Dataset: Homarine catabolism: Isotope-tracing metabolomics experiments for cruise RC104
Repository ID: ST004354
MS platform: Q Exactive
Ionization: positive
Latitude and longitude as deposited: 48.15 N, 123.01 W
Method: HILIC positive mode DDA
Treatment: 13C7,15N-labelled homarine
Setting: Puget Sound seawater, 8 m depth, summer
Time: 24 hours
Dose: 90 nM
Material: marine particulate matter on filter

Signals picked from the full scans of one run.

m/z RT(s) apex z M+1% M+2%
117.066 1355 9.9e3 - - -
214.902 1355 8.5e3 - - -
502.914 1355 8.0e3 - - -
214.936 1355 6.7e3 - - -
226.053 1356 8.3e3 - - -
172.116 1356 8.0e3 - - -
289.000 1356 7.8e3 - - -
95.019 1356 7.7e3 - - -
118.123 1356 7.4e3 - - -
115.060 1356 7.0e3 - - -
87.056 1357 7.2e3 - - -
311.955 1357 7.2e3 - - -
122.688 1359 1.1e4 - - -
406.917 1359 8.6e3 - - -
110.060 1362 8.1e3 - - -
438.997 1363 6.8e3 - - -
72.077 1365 9.5e3 - - -
183.081 1365 8.5e3 - - -
103.551 1365 6.8e3 - - -
165.064 1366 4.0e4 - - -
196.975 1366 1.1e4 - - -
123.055 1366 9.2e3 - - -
230.084 1366 8.3e3 - - -
167.061 1367 8.4e3 - - -
142.123 1369 9.1e3 - - -
243.016 1369 7.3e3 - - -
375.116 1369 7.3e3 - - -
314.966 1369 6.9e3 - - -
232.114 1370 7.9e3 - - -
151.131 1370 7.1e3 - - -
128.071 1370 7.0e3 - - -
309.953 1370 6.8e3 - - -
142.004 1371 1.2e4 - - -
197.017 1371 1.1e4 - - -
115.060 1371 9.7e3 - - -
97.985 1371 7.5e3 - - -
259.020 1373 1.1e4 - - -
179.064 1373 8.7e3 - - -
260.997 1373 8.4e3 - - -
141.040 1373 7.4e3 - - -
132.149 1373 7.1e3 - - -
137.115 1373 6.8e3 - - -
165.064 1374 4.1e4 - - -
415.981 1374 1.0e4 - - -
327.943 1374 9.8e3 - - -
153.050 1375 9.5e3 - - -
175.054 1375 7.2e3 - - -
181.163 1375 7.2e3 - - -
139.028 1377 1.1e4 - - -
72.085 1377 1.0e4 - - -
245.020 1377 1.0e4 - - -
241.999 1377 8.5e3 - - -
199.189 1377 6.8e3 - - -
125.047 1378 1.3e4 - - -
257.962 1378 1.1e4 - - -
436.342 1378 1.0e4 - - -
198.001 1378 7.6e3 - - -
164.080 1380 1.4e4 - - -
97.998 1380 9.3e3 - - -
222.112 1380 8.6e3 - - -
213.281 1381 1.0e4 - - -
125.107 1381 1.0e4 - - -
438.997 1381 9.2e3 - - -
141.022 1381 9.1e3 - - -
165.064 1382 4.1e4 - - -
122.688 1382 1.7e4 - - -
123.394 1382 1.5e4 - - -
164.053 1382 1.3e4 - - -
115.557 1382 1.1e4 - - -
542.939 1382 1.0e4 - - -
247.960 1383 3.1e4 - - -
226.021 1383 3.0e4 - - -
496.917 1383 2.3e4 - - -
201.030 1383 1.5e4 - - -
144.043 1383 1.0e4 - - -
274.998 1383 9.3e3 - - -
470.938 1383 9.0e3 - - -
97.065 1383 7.5e3 - - -
143.055 1385 3.0e4 - - -
352.980 1385 1.7e4 - - -
397.970 1385 1.5e4 - - -
439.994 1385 1.2e4 - - -
141.138 1386 2.1e4 - - -
361.919 1386 1.3e4 - - -
75.094 1386 1.1e4 - - -
249.980 1386 7.7e3 - - -
145.019 1386 7.4e3 - - -
247.983 1388 3.8e4 - - -
398.967 1388 1.4e4 - - -
123.394 1388 1.2e4 - - -
242.019 1388 1.2e4 - - -
240.985 1388 9.7e3 - - -
273.939 1388 9.1e3 - - -
234.115 1388 7.7e3 - - -
241.022 1388 7.6e3 - - -
474.948 1388 7.6e3 - - -
747.830 1388 7.5e3 - - -
174.124 1388 7.5e3 - - -
165.064 1389 4.1e4 - - -
242.995 1389 1.4e4 - - -
368.957 1389 1.4e4 - - -
512.894 1389 1.2e4 - - -
174.993 1389 1.1e4 - - -
240.014 1389 8.5e3 - - -
375.116 1389 7.3e3 - - -
279.159 1389 6.9e3 - - -
241.019 1390 4.2e4 - - -
233.980 1390 3.5e4 - - -
125.047 1390 1.2e4 - - -
498.914 1390 1.2e4 - - -
167.043 1390 1.2e4 - - -
254.999 1390 1.0e4 - - -
156.985 1390 1.0e4 - - -
117.102 1390 8.3e3 - - -
158.986 1390 7.7e3 - - -
190.956 1392 4.0e4 - - -
227.018 1392 3.2e4 - - -
185.026 1392 1.3e4 - - -
71.069 1392 1.2e4 - - -
416.977 1392 1.1e4 - - -
498.950 1392 9.1e3 - - -
152.036 1392 8.5e3 - - -
141.006 1392 7.0e3 - - -
329.978 1393 1.2e4 - - -
319.115 1393 1.1e4 - - -
106.038 1393 8.9e3 - - -
187.126 1393 8.4e3 - - -
501.913 1394 2.2e4 - - -
270.011 1394 1.7e4 - - -
74.093 1394 1.5e4 - - -
330.975 1394 1.1e4 - - -
279.001 1394 9.2e3 - - -
177.026 1394 8.0e3 - - -
83.086 1394 7.0e3 - - -
214.069 1396 2.6e4 - - -
203.993 1396 2.4e4 - - -
412.947 1396 1.8e4 - - -
558.917 1396 1.1e4 - - -
415.981 1396 9.4e3 - - -
178.014 1396 9.2e3 - - -
178.023 1396 8.4e3 - - -
315.003 1396 7.3e3 - - -
240.022 1397 3.8e4 - - -
201.039 1397 3.8e4 - - -
502.914 1397 1.3e4 - - -
104.049 1397 1.2e4 - - -
241.999 1397 1.1e4 - - -
497.918 1397 1.1e4 - - -
111.541 1397 1.1e4 - - -
663.861 1397 1.1e4 - - -
147.008 1397 9.8e3 - - -
200.045 1397 8.7e3 - - -
113.115 1397 7.5e3 - - -
307.956 1399 1.6e4 - - -
74.101 1399 1.6e4 - - -
141.005 1399 1.3e4 - - -
75.094 1399 1.3e4 - - -
141.022 1399 1.1e4 - - -
312.016 1399 1.1e4 - - -
112.100 1399 1.0e4 - - -
260.997 1399 8.9e3 - - -
198.001 1399 8.3e3 - - -
317.929 1399 7.6e3 - - -
110.060 1399 7.1e3 - - -
166.071 1400 4.0e4 - - -
125.071 1400 3.1e4 - - -
210.058 1400 2.3e4 - - -
414.980 1400 2.0e4 - - -
203.006 1400 1.5e4 - - -
503.911 1400 1.1e4 - - -
238.035 1400 1.0e4 - - -
79.018 1400 7.7e3 - - -
126.035 1401 1.7e4 - - -
344.955 1401 1.7e4 - - -
139.028 1401 1.3e4 - - -
179.054 1401 1.1e4 - - -
88.089 1401 9.6e3 - - -
181.163 1401 9.3e3 - - -
123.049 1403 4.3e4 1 13 -
184.029 1403 2.4e4 - - -
97.998 1403 1.0e4 - - -
186.054 1403 8.4e3 - - -
233.123 1403 8.1e3 - - -
375.116 1403 8.0e3 - - -
194.084 1404 4.5e4 - - -
156.983 1404 3.9e4 - - -
396.970 1404 2.9e4 - - -
94.544 1404 2.3e4 - - -
186.036 1404 2.1e4 - - -
99.988 1404 1.8e4 - - -
200.034 1404 1.7e4 - - -
142.003 1404 1.1e4 - - -
222.024 1404 9.8e3 - - -
197.017 1404 8.9e3 - - -
214.031 1404 7.5e3 - - -
74.033 1404 6.7e3 - - -
97.985 1405 8.3e3 - - -
201.001 1407 1.2e4 - - -
88.113 1407 1.2e4 - - -
95.040 1407 1.1e4 - - -
170.925 1407 8.3e3 - - -
222.057 1408 2.1e4 - - -
224.036 1408 2.0e4 - - -
434.929 1408 1.1e4 - - -
123.065 1408 1.0e4 - - -
199.996 1408 1.0e4 - - -
274.998 1408 9.3e3 - - -
208.967 1408 9.0e3 - - -
133.967 1408 8.3e3 - - -
232.983 1409 3.6e4 - - -
225.984 1409 1.1e4 - - -
219.971 1409 1.0e4 - - -
224.987 1409 9.2e3 - - -
91.055 1409 8.6e3 - - -
95.019 1409 7.7e3 - - -
156.149 1411 2.9e4 - - -
105.045 1411 1.7e4 - - -
125.047 1411 1.2e4 - - -
200.042 1412 3.8e4 - - -
334.089 1412 3.2e4 - - -
165.051 1412 1.6e4 - - -
178.014 1412 1.3e4 - - -
223.021 1412 1.1e4 - - -
345.941 1413 2.4e4 - - -
89.080 1413 1.5e4 - - -
303.928 1413 1.2e4 - - -
256.975 1413 1.2e4 - - -
279.159 1413 1.2e4 - - -
261.946 1413 9.6e3 - - -
246.099 1413 7.9e3 - - -
122.969 1413 7.6e3 - - -
214.147 1413 7.0e3 - - -
77.039 1415 2.1e4 - - -
419.315 1415 2.0e4 - - -
142.004 1415 1.6e4 - - -
286.985 1415 1.2e4 - - -
109.101 1415 7.3e3 - - -
468.904 1416 1.1e4 - - -
115.059 1416 1.0e4 - - -
518.892 1416 7.1e3 - - -
111.541 1417 1.2e4 - - -
542.939 1417 8.2e3 - - -
165.064 1419 3.7e4 - - -
97.084 1419 1.3e4 - - -
91.028 1419 9.5e3 - - -
142.064 1419 7.5e3 - - -
114.055 1420 1.0e4 - - -
178.159 1420 1.0e4 - - -
418.951 1420 9.5e3 - - -
200.045 1420 7.5e3 - - -
99.041 1421 4.3e4 - - -
142.003 1421 1.8e4 - - -
137.050 1421 1.2e4 - - -
346.949 1421 1.2e4 - - -
663.860 1421 1.0e4 - - -
198.001 1421 9.6e3 - - -
240.014 1421 9.5e3 - - -
273.939 1421 8.5e3 - - -
519.889 1421 6.7e3 - - -
83.038 1422 3.3e4 - - -
331.010 1422 1.6e4 - - -
104.049 1422 1.4e4 - - -
185.057 1422 8.7e3 - - -
213.098 1424 2.8e4 - - -
95.546 1424 1.9e4 - - -
301.952 1424 1.7e4 - - -
398.967 1424 1.1e4 - - -
123.685 1424 7.7e3 - - -
225.984 1424 7.2e3 - - -
241.154 1425 1.3e4 - - -
198.055 1425 1.1e4 - - -
523.895 1425 1.1e4 - - -
269.974 1425 1.0e4 - - -
287.951 1425 8.7e3 - - -
148.112 1425 8.2e3 - - -
72.085 1425 7.0e3 - - -
142.002 1427 1.3e4 - - -
123.015 1427 1.1e4 - - -
129.066 1427 1.0e4 - - -
79.018 1427 1.0e4 - - -
259.020 1427 7.8e3 - - -
254.999 1427 7.2e3 - - -
308.957 1427 6.9e3 - - -
114.955 1428 2.8e4 - - -
99.971 1428 2.7e4 - - -
92.037 1428 2.3e4 - - -
271.008 1428 2.1e4 - - -
289.000 1428 1.7e4 - - -
102.013 1428 1.5e4 - - -
232.116 1428 1.2e4 - - -
127.017 1428 1.0e4 - - -
159.015 1429 3.5e4 - - -
123.007 1429 2.9e4 - - -
105.045 1429 2.1e4 - - -
161.041 1429 1.8e4 - - -
161.050 1429 1.8e4 - - -
214.902 1429 1.7e4 - - -
167.013 1429 1.7e4 - - -
201.020 1429 1.6e4 - - -
237.001 1429 1.1e4 - - -
125.047 1429 1.0e4 - - -
166.073 1429 7.6e3 - - -
156.983 1430 4.2e4 - - -
304.248 1430 2.5e4 - - -
150.027 1430 8.2e3 - - -
119.062 1430 8.2e3 - - -
206.934 1432 2.3e4 - - -
217.107 1432 1.6e4 - - -
112.100 1432 1.4e4 - - -
122.688 1432 1.3e4 - - -
119.995 1432 1.3e4 - - -
254.965 1432 8.9e3 - - -
216.093 1433 4.2e4 - - -
77.039 1433 2.6e4 - - -
123.394 1433 1.3e4 - - -
416.978 1433 1.1e4 - - -
95.019 1433 8.5e3 - - -
98.991 1433 8.4e3 - - -
237.077 1433 6.9e3 - - -
289.984 1435 1.8e4 - - -
300.965 1435 1.5e4 - - -
319.115 1435 1.1e4 - - -
68.050 1435 7.4e3 - - -
290.997 1435 7.4e3 - - -
92.037 1436 2.1e4 - - -
150.976 1436 1.7e4 - - -
188.923 1436 1.7e4 - - -
100.040 1436 1.4e4 - - -
223.096 1436 1.3e4 - - -
160.062 1436 1.3e4 - - -
111.117 1436 1.1e4 - - -
96.024 1436 1.1e4 - - -
133.967 1436 1.1e4 - - -
214.032 1436 8.7e3 - - -
214.971 1436 8.7e3 - - -
260.912 1436 8.1e3 - - -
179.064 1436 7.9e3 - - -
186.944 1437 3.8e4 - - -
198.009 1437 3.2e4 - - -
159.030 1437 3.2e4 - - -
234.133 1437 9.9e3 - - -
140.067 1439 3.8e4 - - -
191.957 1439 1.5e4 - - -
257.962 1439 1.1e4 - - -
159.975 1439 1.1e4 - - -
101.022 1439 8.3e3 - - -
128.019 1439 8.2e3 - - -
122.969 1439 7.6e3 - - -
105.045 1440 1.9e4 - - -
155.066 1440 1.1e4 - - -
167.043 1440 1.1e4 - - -
147.008 1440 9.7e3 - - -
274.998 1440 8.3e3 - - -
165.064 1441 2.9e4 - - -
186.961 1441 2.2e4 - - -
142.048 1441 2.2e4 - - -
198.012 1441 1.2e4 - - -
192.954 1441 1.2e4 - - -
185.026 1441 1.1e4 - - -
219.970 1441 1.0e4 - - -
183.034 1441 1.0e4 - - -
73.040 1441 8.2e3 - - -
148.112 1441 7.3e3 - - -
159.030 1443 4.2e4 - - -
213.281 1443 1.8e4 - - -
74.976 1443 1.4e4 - - -
262.146 1443 1.0e4 - - -
126.020 1443 9.7e3 - - -
153.033 1443 8.8e3 - - -
156.982 1444 3.8e4 - - -
104.908 1444 3.8e4 - - -
517.891 1444 1.9e4 - - -
144.031 1445 2.6e4 - - -
175.990 1445 1.4e4 - - -
174.993 1445 1.1e4 - - -
96.056 1445 7.4e3 - - -
409.880 1445 7.2e3 - - -
160.012 1447 3.7e4 - - -
176.025 1447 3.7e4 - - -
145.934 1447 2.7e4 - - -
134.963 1447 1.7e4 - - -
208.967 1447 1.2e4 - - -
177.026 1447 1.1e4 - - -
185.057 1447 9.3e3 - - -
161.059 1447 9.2e3 - - -
114.055 1447 8.2e3 - - -
217.982 1447 7.7e3 - - -
214.936 1447 7.4e3 - - -
125.986 1447 7.3e3 - - -
273.126 1448 3.4e4 - - -
156.983 1448 2.4e4 - - -
134.999 1448 1.8e4 - - -
118.123 1448 1.5e4 - - -
178.023 1448 1.0e4 - - -
151.035 1449 4.6e4 - - -
165.064 1449 2.7e4 - - -
436.341 1449 1.6e4 - - -
184.075 1450 2.7e4 - - -
134.012 1450 2.4e4 - - -
83.018 1450 1.8e4 - - -
